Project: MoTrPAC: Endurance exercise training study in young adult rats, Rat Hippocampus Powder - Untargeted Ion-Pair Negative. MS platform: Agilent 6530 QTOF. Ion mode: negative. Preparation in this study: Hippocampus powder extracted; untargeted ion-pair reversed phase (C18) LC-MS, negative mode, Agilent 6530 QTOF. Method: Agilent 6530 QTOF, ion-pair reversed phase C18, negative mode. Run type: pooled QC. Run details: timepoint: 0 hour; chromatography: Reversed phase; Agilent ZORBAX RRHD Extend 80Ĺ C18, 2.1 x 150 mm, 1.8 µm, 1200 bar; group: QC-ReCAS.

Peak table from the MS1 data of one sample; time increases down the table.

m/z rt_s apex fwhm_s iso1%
619.471 946 9.8e2 8 -
464.289 946 9.0e2 7 -
710.424 946 8.7e2 9 -
628.317 946 8.6e2 12 -
998.744 946 7.7e2 18 -
828.787 946 7.2e2 16 -
561.355 946 7.0e2 6 -
1096.221 947 1.7e3 9 -
654.435 947 1.5e3 3 -
760.589 947 1.3e3 10 -
884.599 947 1.1e3 17 65
651.456 947 1.0e3 5 -
471.264 947 8.0e2 12 -
968.229 947 6.9e2 10 -
771.441 947 6.7e2 10 -
1108.713 947 6.4e2 5 -
826.490 947 5.9e2 13 -
352.211 948 2.3e3 6 -
349.235 948 2.3e3 7 -
883.252 948 8.2e2 14 -
634.367 948 7.2e2 6 -
966.536 948 7.0e2 15 -
635.529 948 6.8e2 7 -
713.296 948 5.7e2 11 -
953.040 949 1.2e3 33 -
390.299 949 9.1e2 5 -
491.322 949 9.0e2 18 -
888.577 949 8.4e2 11 -
965.525 949 7.0e2 17 -
835.051 949 7.0e2 14 -
327.191 949 6.1e2 7 -
576.377 949 5.9e2 6 -
1038.020 950 1.7e3 19 35
907.527 950 8.2e2 40 -
1124.205 950 7.1e2 13 -
981.953 950 6.3e2 8 -
316.922 951 1.6e3 13 -
948.515 951 6.4e2 11 -
800.472 951 5.6e2 16 -
636.006 951 5.6e2 7 -
715.416 952 1.9e3 9 -
1122.995 952 1.7e3 15 -
788.611 952 1.1e3 13 -
728.642 952 8.8e2 17 -
651.078 952 7.3e2 16 -
580.117 952 6.7e2 19 -
581.360 952 6.6e2 9 -
736.057 952 6.6e2 12 -
1079.219 952 6.4e2 5 -
571.854 953 2.0e3 25 -
401.899 953 1.7e3 32 -
607.470 953 1.7e3 5 -
566.383 953 1.4e3 11 -
486.876 953 1.3e3 31 -
824.290 953 8.3e2 7 -
665.096 953 7.3e2 25 -
1165.926 953 6.8e2 11 -
826.016 953 6.3e2 7 -
828.498 953 5.9e2 9 -
712.441 954 1.4e3 7 46
475.205 954 8.2e2 6 -
611.370 954 6.7e2 9 -
906.008 954 6.2e2 7 -
912.762 954 5.7e2 7 -
657.484 955 8.7e2 7 -
829.270 955 8.3e2 6 -
566.099 955 7.0e2 15 -
554.234 955 6.8e2 7 -
1082.715 955 6.6e2 12 98
995.970 955 5.8e2 11 -
680.415 955 5.5e2 8 -
1075.154 956 2.4e3 5 -
1160.130 956 2.3e3 5 -
472.231 956 2.1e3 6 29
396.148 956 1.1e3 8 -
849.537 956 1.1e3 11 -
574.335 956 1.1e3 6 -
554.008 956 8.2e2 4 -
825.607 956 5.7e2 9 -
764.557 957 1.8e3 15 48
552.354 957 1.5e3 6 -
499.365 957 9.2e2 6 -
668.628 957 9.1e2 16 57
732.617 957 9.1e2 17 -
551.030 957 5.5e2 12 -
1173.627 958 2.1e3 5 60
562.358 958 1.9e3 7 47
644.320 958 1.3e3 4 -
647.290 958 1.3e3 7 -
727.642 958 1.2e3 20 -
1051.518 958 9.8e2 19 61
807.627 958 5.9e2 6 -
927.269 959 1.8e3 13 -
834.336 959 1.6e3 13 -
746.385 959 1.5e3 11 58
831.361 959 1.1e3 4 -
1182.197 959 1.0e3 29 -
919.314 959 9.6e2 15 -
1187.744 959 8.6e2 10 -
913.588 959 8.1e2 6 69
933.533 959 6.5e2 18 -
919.507 959 6.2e2 9 -
1190.717 960 2.1e3 8 70
834.528 960 1.2e3 10 -
878.627 960 1.1e3 5 -
848.551 960 1.0e3 9 -
835.544 960 9.9e2 10 -
758.532 960 9.1e2 9 -
669.454 960 7.6e2 4 -
148.971 960 7.5e2 19 -
484.275 960 6.4e2 7 -
900.587 960 6.3e2 18 -
916.337 960 5.9e2 4 -
1136.494 960 5.8e2 10 -
1018.497 960 5.6e2 5 -
558.331 961 1.9e3 17 -
355.264 961 1.7e3 6 -
579.350 961 1.4e3 9 -
665.249 961 8.2e2 10 -
631.396 961 7.5e2 6 -
910.616 961 5.5e2 6 -
1033.531 962 1.6e3 8 53
922.289 962 1.5e3 13 -
789.682 962 1.4e3 7 73
665.471 962 1.2e3 6 -
293.249 962 9.6e2 9 -
1115.532 962 9.0e2 7 -
1112.557 962 7.4e2 7 -
1092.245 962 6.5e2 10 -
586.530 963 2.4e3 6 -
1141.797 963 1.8e3 7 54
143.992 963 1.8e3 14 -
1027.580 963 1.4e3 8 65
750.363 963 1.3e3 10 -
1007.263 963 1.2e3 13 -
674.169 963 9.0e2 6 -
627.410 963 8.2e2 8 -
732.621 963 7.7e2 8 -
506.422 963 7.5e2 6 -
560.334 963 6.8e2 8 -
738.732 963 6.1e2 7 -
1059.825 963 5.7e2 4 -
1030.554 964 2.0e3 8 58
782.442 964 1.6e3 8 52
978.657 964 1.4e3 5 55
896.656 964 1.4e3 5 39
750.565 964 1.3e3 7 -
779.463 964 1.2e3 5 53
1089.901 964 1.2e3 6 -
510.166 964 1.1e3 7 -
633.486 964 1.1e3 8 -
671.197 964 9.6e2 6 -
838.314 964 9.3e2 13 -
471.262 964 8.6e2 5 -
594.394 964 8.4e2 4 -
595.544 964 8.1e2 7 -
596.434 964 8.1e2 6 -
1118.507 964 8.0e2 7 -
545.279 964 7.2e2 7 -
870.388 964 7.0e2 6 -
559.329 964 6.7e2 13 -
673.338 964 5.6e2 9 -
785.415 965 1.8e3 6 33
1012.245 965 1.7e3 18 -
703.413 965 1.6e3 7 -
593.467 965 1.6e3 7 49
975.681 965 1.5e3 5 61
630.390 965 1.2e3 7 -
1002.842 965 1.1e3 4 54
592.169 965 1.1e3 9 -
632.386 965 9.6e2 5 -
666.392 965 9.0e2 9 -
1116.536 965 8.1e2 5 -
874.512 965 7.3e2 14 -
620.326 965 7.0e2 9 -
586.221 966 2.3e3 10 -
589.196 966 1.8e3 12 -
923.865 966 1.6e3 9 76
608.392 966 1.4e3 8 -
1001.843 966 9.2e2 8 -
677.145 966 9.1e2 5 -
668.222 966 7.7e2 8 -
403.194 966 5.6e2 7 -
642.330 966 5.5e2 8 -
1082.834 967 1.1e3 4 -
618.299 967 9.9e2 12 -
555.349 967 5.6e2 4 -
726.454 968 1.8e3 5 42
611.368 968 1.5e3 7 -
619.475 968 1.1e3 6 -
576.375 968 5.6e2 16 -
656.405 968 5.5e2 5 -
854.629 969 2.4e3 6 44
974.570 969 2.2e3 8 38
609.486 969 1.7e3 7 -
1056.571 969 1.4e3 8 49
723.477 969 1.4e3 6 38
732.458 969 1.1e3 10 -
1141.549 969 7.1e2 10 71
948.688 969 6.6e2 5 -
